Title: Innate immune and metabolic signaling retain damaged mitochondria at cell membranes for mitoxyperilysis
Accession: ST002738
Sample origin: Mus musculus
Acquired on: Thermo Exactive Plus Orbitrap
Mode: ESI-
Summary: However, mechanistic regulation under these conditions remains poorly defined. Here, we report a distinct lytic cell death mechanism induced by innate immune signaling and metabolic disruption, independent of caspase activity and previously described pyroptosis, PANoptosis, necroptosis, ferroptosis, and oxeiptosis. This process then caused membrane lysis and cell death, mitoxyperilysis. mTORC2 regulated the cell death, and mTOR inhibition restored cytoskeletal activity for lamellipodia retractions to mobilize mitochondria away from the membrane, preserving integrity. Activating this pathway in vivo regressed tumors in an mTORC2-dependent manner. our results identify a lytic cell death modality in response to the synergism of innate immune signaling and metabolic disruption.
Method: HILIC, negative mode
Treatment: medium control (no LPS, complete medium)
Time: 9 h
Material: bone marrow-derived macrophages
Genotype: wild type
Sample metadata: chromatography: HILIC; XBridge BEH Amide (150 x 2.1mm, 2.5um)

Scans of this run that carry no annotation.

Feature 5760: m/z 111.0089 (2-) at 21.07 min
mass	I(rel)
111.0089	100
67.0185	44
83.0500	2
78.9587	2
98.9068	1
87.4565	1
87.1911	1
67.8495	1
91.6169	1
109.4137	1
82.4740	1
81.4490	1
77.5784	1
82.6818	1

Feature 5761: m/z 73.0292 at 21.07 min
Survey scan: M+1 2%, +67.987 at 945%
mass	I(rel)
73.0291	100
71.0541	1

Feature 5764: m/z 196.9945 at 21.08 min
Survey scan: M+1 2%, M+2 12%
mass	I(rel)
178.9840	100
196.9945	25
154.9476	15
126.0563	6
76.9697	3

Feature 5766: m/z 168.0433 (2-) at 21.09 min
mass	I(rel)
78.9588	100
168.0433	5

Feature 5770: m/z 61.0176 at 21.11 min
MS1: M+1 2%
mass	I(rel)
61.0176	100
60.9926	1

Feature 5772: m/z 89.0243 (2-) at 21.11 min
mass	I(rel)
89.0243	100
59.0133	2
71.0135	2
60.9925	2
106.7963	1
92.6876	1
92.8532	1
58.1889	1
66.9877	1
78.6952	1
85.5611	1
61.3897	1
69.7858	1
55.6964	1

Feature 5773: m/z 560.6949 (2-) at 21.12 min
mass	I(rel)
113.0358	100
221.0669	76
153.0672	53
179.0563	45
131.0464	42
101.0244	38
119.0352	32
89.0243	27
311.0999	27
197.0569	26
179.0470	26
161.0459	18
295.1410	18
196.0727	16

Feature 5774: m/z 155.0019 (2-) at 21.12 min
mass	I(rel)
96.9696	100
78.9587	82
138.0390	74
94.0491	64
172.9584	30
111.0758	21
96.9601	19
137.0553	17
111.0088	13
95.0504	12
135.1778	11
72.1175	10
119.1467	10
109.1431	10

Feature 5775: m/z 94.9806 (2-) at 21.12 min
mass	I(rel)
76.9698	100
94.9806	54

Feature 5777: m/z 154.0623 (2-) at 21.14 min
mass	I(rel)
154.0624	100
137.0358	30
93.0458	29
110.0725	13
136.0518	7
78.9588	6
72.0088	5
108.0569	5
81.0456	5
67.0298	3
109.0409	3
80.0378	2
118.0412	1

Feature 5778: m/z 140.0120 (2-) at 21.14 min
mass	I(rel)
78.9588	100
140.0120	8

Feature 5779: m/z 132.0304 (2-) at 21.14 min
mass	I(rel)
88.0403	100
132.0303	63
115.0038	32
71.0135	16
114.0197	6

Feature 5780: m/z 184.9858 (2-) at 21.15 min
mass	I(rel)
96.9696	100
78.9588	77
184.9859	9
166.9839	6
57.9752	5
140.0540	3
141.0921	3

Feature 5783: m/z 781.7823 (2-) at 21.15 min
mass	I(rel)
655.2227	100
290.0884	88
835.2872	42
817.2761	34
1344.4579	19
715.2460	19
179.0562	9
1345.4713	8
424.1470	8
125.0245	7
836.2944	7
656.2288	7
202.0726	6
113.0243	6

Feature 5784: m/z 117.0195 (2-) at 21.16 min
mass	I(rel)
73.0292	100
117.0194	26
99.0088	9
99.9258	5
59.0133	4

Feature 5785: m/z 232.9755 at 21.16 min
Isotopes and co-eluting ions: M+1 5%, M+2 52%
mass	I(rel)
59.0133	100
188.9859	9
214.9142	5

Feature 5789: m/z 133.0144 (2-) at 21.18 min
mass	I(rel)
115.0038	100
133.0144	47
71.0135	45
72.9928	9
89.0243	8

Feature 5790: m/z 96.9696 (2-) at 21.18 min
mass	I(rel)
78.9588	100
96.9697	23

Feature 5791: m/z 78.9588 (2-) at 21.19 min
mass	I(rel)
78.9588	100

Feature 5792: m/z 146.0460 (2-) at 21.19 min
mass	I(rel)
102.0561	100
128.0355	52
146.0461	50

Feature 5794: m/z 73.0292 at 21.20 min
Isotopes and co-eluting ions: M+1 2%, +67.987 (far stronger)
mass	I(rel)
73.0292	100
72.9928	4
73.0531	1

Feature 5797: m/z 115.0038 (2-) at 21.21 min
mass	I(rel)
71.0135	100
71.0498	60
59.0133	15
97.0296	9
115.0038	6
92.1914	3
134.4928	2
106.2906	2
65.2206	2
80.4355	2
81.8393	2

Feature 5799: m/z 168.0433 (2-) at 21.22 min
mass	I(rel)
78.9588	100
168.0433	5

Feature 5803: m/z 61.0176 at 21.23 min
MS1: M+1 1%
mass	I(rel)
61.0176	100
60.9925	1

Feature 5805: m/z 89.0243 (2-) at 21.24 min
mass	I(rel)
89.0243	100
59.0133	6
60.9926	2
71.0135	2
57.3366	1
105.6046	1
84.1054	1
108.9950	1
54.3496	1
92.7838	1
69.2613	1
73.8273	1
62.4206	1
62.4843	1

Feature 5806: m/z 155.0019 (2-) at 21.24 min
mass	I(rel)
96.9697	100
138.0391	78
94.0491	68
78.9588	68
59.0133	17
136.9176	15
91.6332	14
96.9600	13
111.0755	13
82.0490	11
138.1590	10
109.0408	10
129.3497	10
93.0459	10

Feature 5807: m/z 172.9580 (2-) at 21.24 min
mass	I(rel)
154.9476	100
111.0088	32
172.9582	11
85.0293	5
111.0815	4

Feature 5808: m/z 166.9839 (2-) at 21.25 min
mass	I(rel)
166.9839	100
148.9733	86
78.9588	18
138.9526	5
120.9419	2
184.9946	2

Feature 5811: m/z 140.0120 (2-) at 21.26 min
mass	I(rel)
78.9588	100
140.0120	9
59.0133	2

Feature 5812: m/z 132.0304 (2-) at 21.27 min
mass	I(rel)
88.0403	100
132.0303	55
115.0038	37
71.0135	15
114.0198	6
72.0086	2

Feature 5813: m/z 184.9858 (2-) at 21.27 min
mass	I(rel)
96.9696	100
78.9588	81
184.9860	10
141.0923	5
140.0539	5
57.9751	5
166.9837	5
166.9751	3

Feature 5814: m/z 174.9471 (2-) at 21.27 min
mass	I(rel)
78.9588	100
174.9471	8
156.9445	4
156.9368	2

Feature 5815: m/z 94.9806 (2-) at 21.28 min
mass	I(rel)
76.9698	100
94.9806	54

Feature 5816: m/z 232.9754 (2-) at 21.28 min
mass	I(rel)
59.0133	100
188.9858	7
214.9145	4

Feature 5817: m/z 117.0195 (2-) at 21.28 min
mass	I(rel)
73.0292	100
117.0194	28
99.0087	9
91.6319	7
99.9259	5
59.0133	5

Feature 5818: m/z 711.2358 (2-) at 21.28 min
mass	I(rel)
290.0884	100
113.0245	96
655.2224	96
125.0245	41
221.0670	30
101.0244	28
715.2432	24
161.0458	23
835.2828	23
119.0351	20
179.0564	14
817.2755	13
142.0515	10
656.2255	6

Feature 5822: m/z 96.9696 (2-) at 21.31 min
mass	I(rel)
78.9588	100
96.9697	23

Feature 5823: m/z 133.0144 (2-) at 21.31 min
mass	I(rel)
115.0038	100
133.0144	48
71.0135	41
72.9928	9
89.0243	7

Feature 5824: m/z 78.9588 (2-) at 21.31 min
mass	I(rel)
78.9588	100
62.9637	1

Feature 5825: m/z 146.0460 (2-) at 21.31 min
mass	I(rel)
102.0561	100
128.0354	58
146.0460	50

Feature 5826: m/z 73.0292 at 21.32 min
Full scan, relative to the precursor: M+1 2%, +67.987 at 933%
mass	I(rel)
73.0292	100
55.9605	1

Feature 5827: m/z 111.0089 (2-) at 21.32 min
mass	I(rel)
111.0089	100
67.0185	53
83.0500	3
78.9587	2
75.7833	1
114.1838	1
66.2325	1
85.0291	1
76.1526	1
126.4362	1
79.4243	1
81.8753	1
82.7364	1
101.0793	1

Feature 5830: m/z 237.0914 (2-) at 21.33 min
mass	I(rel)
237.0917	100
59.0133	14
79.9571	7
78.9588	2
80.9650	1
112.9342	1
112.2703	1
130.6198	1
92.0621	1
136.1282	1
196.9743	1

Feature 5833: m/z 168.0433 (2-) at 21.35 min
mass	I(rel)
78.9588	100
168.0433	4

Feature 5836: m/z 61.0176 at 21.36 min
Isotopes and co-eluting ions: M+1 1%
mass	I(rel)
61.0176	100
60.9926	1

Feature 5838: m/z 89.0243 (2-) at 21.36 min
mass	I(rel)
89.0244	100
59.0134	2
60.9926	2
71.0134	2
92.8989	1
106.4977	1
109.5039	1
75.2866	1
68.6631	1
69.3922	1
66.7098	1
66.2056	1
69.6893	1

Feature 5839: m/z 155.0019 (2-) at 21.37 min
mass	I(rel)
96.9697	100
78.9588	93
138.0391	81
94.0492	69
111.0758	40
172.9579	39
137.0549	23
111.0089	22
59.0133	21
96.9602	14
91.6320	11
93.0459	11
151.8934	10
133.1909	10

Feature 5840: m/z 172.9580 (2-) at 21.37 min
mass	I(rel)
154.9476	100
111.0089	21
172.9581	9
85.0294	6
111.0816	3
76.9697	3

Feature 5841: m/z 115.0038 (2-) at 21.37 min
mass	I(rel)
71.0135	100
71.0499	56
115.0038	11
59.0133	11
97.0294	9
73.0405	3
95.4102	2
71.0954	2
118.4662	2
69.7833	2
75.3647	2
66.1304	2
75.7795	2

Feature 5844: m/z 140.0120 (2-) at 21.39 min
mass	I(rel)
78.9588	100
140.0120	8

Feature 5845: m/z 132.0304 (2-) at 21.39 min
mass	I(rel)
88.0403	100
132.0304	59
115.0038	33
71.0135	13
114.0196	7

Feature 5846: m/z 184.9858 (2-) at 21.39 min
mass	I(rel)
96.9696	100
78.9588	76
184.9859	10
91.6320	5
141.0923	4
166.9839	4
57.9752	4
140.0540	3

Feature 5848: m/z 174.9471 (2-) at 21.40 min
mass	I(rel)
78.9588	100
174.9475	7
156.9445	6

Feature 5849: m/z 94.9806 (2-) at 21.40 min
mass	I(rel)
76.9698	100
94.9806	52

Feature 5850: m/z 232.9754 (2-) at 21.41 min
mass	I(rel)
59.0133	100
188.9855	6
214.9145	5

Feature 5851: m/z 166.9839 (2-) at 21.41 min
mass	I(rel)
166.9839	100
148.9733	79
78.9588	14
138.9525	6
184.9949	6

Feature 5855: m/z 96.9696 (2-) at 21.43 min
mass	I(rel)
78.9588	100
96.9696	22

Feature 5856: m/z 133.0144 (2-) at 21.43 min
mass	I(rel)
115.0038	100
133.0144	47
71.0135	39
72.9928	10
89.0243	7

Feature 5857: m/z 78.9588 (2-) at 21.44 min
mass	I(rel)
78.9588	100

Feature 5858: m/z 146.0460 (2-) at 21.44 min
mass	I(rel)
102.0561	100
128.0355	53
146.0461	51

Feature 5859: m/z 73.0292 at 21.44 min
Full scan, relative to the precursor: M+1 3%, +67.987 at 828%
mass	I(rel)
73.0292	100
68.4530	1
65.9505	1
69.8822	1
50.0722	1

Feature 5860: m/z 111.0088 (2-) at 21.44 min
mass	I(rel)
111.0089	100
67.0185	51
83.0500	2
75.7584	1
113.7640	1
104.0657	1
124.0130	1
83.5679	1
102.3823	1
107.9771	1
62.9869	1
83.0889	1
124.6287	1
53.9754	1

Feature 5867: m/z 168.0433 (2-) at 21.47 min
mass	I(rel)
78.9588	100
168.0433	5

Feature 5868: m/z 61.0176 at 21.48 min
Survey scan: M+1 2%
mass	I(rel)
61.0176	100
60.9927	1

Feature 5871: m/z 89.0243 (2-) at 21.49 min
mass	I(rel)
89.0243	100
60.9926	3
71.0135	3
59.0132	2
95.2111	2
104.3861	1
97.3924	1
82.1933	1
72.1720	1

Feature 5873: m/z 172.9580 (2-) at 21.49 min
mass	I(rel)
154.9476	100
111.0089	21
172.9580	11
85.0294	3
111.0817	3
76.9697	3

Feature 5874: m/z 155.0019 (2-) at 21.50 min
mass	I(rel)
78.9588	100
96.9697	71
94.0491	68
138.0392	63
172.9581	42
111.0088	26
96.9600	22
111.0758	19
59.0132	14
82.0489	12
57.0800	11
81.0457	11
93.0458	11
141.2796	10

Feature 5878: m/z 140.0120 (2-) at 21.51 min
mass	I(rel)
78.9588	100
140.0120	8

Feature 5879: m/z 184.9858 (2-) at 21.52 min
mass	I(rel)
96.9696	100
78.9588	80
184.9859	11
166.9840	7
57.9751	3
141.0923	3
140.0541	2

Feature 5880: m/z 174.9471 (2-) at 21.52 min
mass	I(rel)
78.9588	100
174.9472	8
156.9446	6

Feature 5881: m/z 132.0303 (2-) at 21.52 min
mass	I(rel)
88.0403	100
132.0304	59
115.0038	29
71.0135	13
114.0197	6

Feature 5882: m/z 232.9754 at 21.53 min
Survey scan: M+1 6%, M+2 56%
mass	I(rel)
59.0133	100
188.9857	6
214.9142	5

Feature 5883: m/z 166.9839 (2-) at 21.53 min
mass	I(rel)
166.9839	100
148.9733	73
78.9588	16
184.9942	6
138.9525	5

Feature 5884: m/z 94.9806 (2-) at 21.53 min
mass	I(rel)
76.9698	100
94.9806	54

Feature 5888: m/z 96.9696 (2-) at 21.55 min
mass	I(rel)
78.9588	100
96.9696	22

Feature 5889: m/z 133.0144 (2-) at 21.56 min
mass	I(rel)
115.0038	100
133.0144	48
71.0135	42
72.9928	9
89.0243	8

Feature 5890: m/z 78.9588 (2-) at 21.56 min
mass	I(rel)
78.9588	100

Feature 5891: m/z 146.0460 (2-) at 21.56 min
mass	I(rel)
102.0561	100
128.0355	58
146.0461	49

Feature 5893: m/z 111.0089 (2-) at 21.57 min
mass	I(rel)
111.0089	100
67.0185	45
78.9588	2
83.0502	1
114.7509	1
128.1842	1
71.7831	1
63.4225	1
63.1795	1
68.8585	1
51.2180	1
96.7001	1
53.8167	1
55.1354	1

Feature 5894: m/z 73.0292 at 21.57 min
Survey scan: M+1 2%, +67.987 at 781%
mass	I(rel)
73.0292	100
53.9752	1

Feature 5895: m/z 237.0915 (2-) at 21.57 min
mass	I(rel)
237.0917	100
59.0133	16
79.9571	8
78.9587	2
177.9581	1
133.9682	1
106.9809	1
235.1100	1

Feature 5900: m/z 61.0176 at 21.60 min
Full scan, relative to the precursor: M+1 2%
mass	I(rel)
61.0176	100
60.9926	1

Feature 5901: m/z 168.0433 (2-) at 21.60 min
mass	I(rel)
78.9588	100
168.0433	5
149.9726	3

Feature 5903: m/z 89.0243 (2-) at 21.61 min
mass	I(rel)
89.0243	100
59.0133	3
91.6337	2
72.8104	1
53.2441	1
92.6259	1
80.6785	1
62.7588	1
63.4383	1
51.7728	1
52.0907	1

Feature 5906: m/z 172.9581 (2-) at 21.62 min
mass	I(rel)
154.9476	100
111.0089	23
172.9581	11
85.0294	5
111.0817	3
76.9697	3
97.0659	3

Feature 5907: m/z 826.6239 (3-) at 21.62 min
mass	I(rel)
290.0884	100
196.0729	64
179.0464	39
1769.6001	29
424.1474	29
1709.5930	27
214.0835	25
655.2214	20
1710.5945	10
306.1195	10
1975.6702	10
262.0935	8
179.0555	8
1051.0718	8

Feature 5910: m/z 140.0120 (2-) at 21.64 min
mass	I(rel)
78.9588	100
140.0120	7

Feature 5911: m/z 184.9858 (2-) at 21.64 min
mass	I(rel)
96.9697	100
78.9588	72
184.9859	8
166.9841	4
141.0924	3
140.0542	3

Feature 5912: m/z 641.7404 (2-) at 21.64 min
mass	I(rel)
295.1415	100
179.0465	99
545.1722	69
313.1519	64
101.0245	61
383.1202	59
115.0878	42
179.0563	38
221.0669	37
96.0091	31
119.0351	30
212.1045	20
161.0459	20
125.0246	18

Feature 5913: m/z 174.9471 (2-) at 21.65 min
mass	I(rel)
78.9588	100
174.9471	7
156.9444	5

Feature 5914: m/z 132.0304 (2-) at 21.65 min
mass	I(rel)
88.0403	100
132.0304	54
115.0037	33
71.0135	15
114.0198	7
